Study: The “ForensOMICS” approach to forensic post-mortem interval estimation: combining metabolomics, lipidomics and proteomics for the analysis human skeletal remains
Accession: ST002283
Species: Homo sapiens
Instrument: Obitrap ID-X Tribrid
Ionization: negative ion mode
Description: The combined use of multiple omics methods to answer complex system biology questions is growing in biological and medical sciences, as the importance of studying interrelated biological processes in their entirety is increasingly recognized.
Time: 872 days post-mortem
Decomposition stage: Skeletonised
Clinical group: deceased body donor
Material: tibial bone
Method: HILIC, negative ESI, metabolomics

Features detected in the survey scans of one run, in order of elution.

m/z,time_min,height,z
675.566,8.66,4.4e4,-
861.750,8.67,6.7e4,-
885.628,8.68,2.4e5,1
356.279,8.68,1.9e5,1
897.676,8.68,1.3e5,1
953.615,8.68,7.3e4,-
668.464,8.68,7.2e4,1
947.599,8.68,5.5e4,1
695.482,8.68,5.0e4,1
632.487,8.69,2.8e5,1
679.561,8.69,2.2e5,-
1152.758,8.69,2.1e5,1
965.663,8.69,4.8e4,1
678.557,8.70,2.7e5,-
721.410,8.70,6.2e4,-
869.674,8.70,4.8e4,1
705.576,8.71,1.2e5,1
680.559,8.71,1.0e5,1
865.665,8.73,4.6e4,-
919.597,8.74,6.3e4,-
722.406,8.74,5.4e4,-
913.659,8.74,5.1e4,-
510.879,8.74,4.7e4,-
858.720,8.75,1.6e5,-
754.547,8.75,1.2e5,-
723.591,8.75,7.2e4,1
789.474,8.75,4.9e4,-
637.538,8.76,1.3e5,1
611.523,8.77,2.2e5,1
891.680,8.77,6.9e4,1
633.505,8.77,5.6e4,-
763.458,8.78,7.0e4,-
985.662,8.78,5.2e4,1
923.692,8.79,2.9e5,1
698.584,8.79,2.5e5,-
508.874,8.79,1.5e5,-
614.526,8.79,1.4e5,1
725.603,8.79,1.2e5,1
681.578,8.79,8.8e4,-
991.679,8.79,8.5e4,1
641.545,8.79,7.2e4,1
650.367,8.79,6.2e4,-
764.454,8.79,6.0e4,-
655.561,8.79,5.2e4,1
411.268,8.79,4.7e4,-
446.904,8.80,2.5e5,-
624.555,8.80,2.3e5,1
673.392,8.80,7.1e4,-
654.557,8.80,6.9e4,-
649.371,8.80,5.8e4,-
1011.877,8.80,5.6e4,-
726.532,8.82,1.7e5,1
680.543,8.82,1.4e5,1
699.587,8.82,1.3e5,1
672.568,8.83,1.5e5,-
872.679,8.83,1.4e5,-
733.551,8.83,8.6e4,1
368.888,8.83,8.0e4,-
682.596,8.84,2.4e5,1
576.861,8.84,1.2e5,-
1074.678,8.84,6.3e4,-
674.567,8.84,6.3e4,-
1006.693,8.85,3.1e5,1
1152.695,8.85,1.4e5,1
599.527,8.85,8.8e4,1
1146.679,8.85,6.8e4,1
840.653,8.85,6.3e4,1
609.555,8.86,2.2e5,1
970.715,8.86,9.8e4,1
846.666,8.87,1.2e5,1
673.571,8.87,7.2e4,-
780.564,8.88,9.1e4,1
626.546,8.88,6.0e4,-
656.581,8.88,5.2e4,-
795.592,8.89,1.9e5,1
877.551,8.89,7.3e4,1
841.564,8.89,4.7e4,-
370.242,8.89,4.6e4,-
753.545,8.90,2.1e5,-
891.726,8.90,1.9e5,1
1126.680,8.90,1.7e5,1
814.639,8.90,1.3e5,1
1120.663,8.90,1.0e5,1
681.506,8.90,8.7e4,-
822.610,8.90,8.2e4,-
664.586,8.90,7.6e4,1
980.677,8.90,3.1e5,1
944.699,8.90,1.1e5,1
755.544,8.90,1.1e5,1
1048.664,8.90,9.4e4,1
436.875,8.90,6.9e4,-
640.542,8.90,6.4e4,-
1194.666,8.90,4.9e4,1
368.245,8.91,1.2e5,-
798.592,8.91,6.8e4,1
920.597,8.91,6.0e4,-
893.685,8.91,4.4e4,-
641.545,8.92,1.9e5,1
606.322,8.92,6.7e4,-
738.532,8.92,6.5e4,1
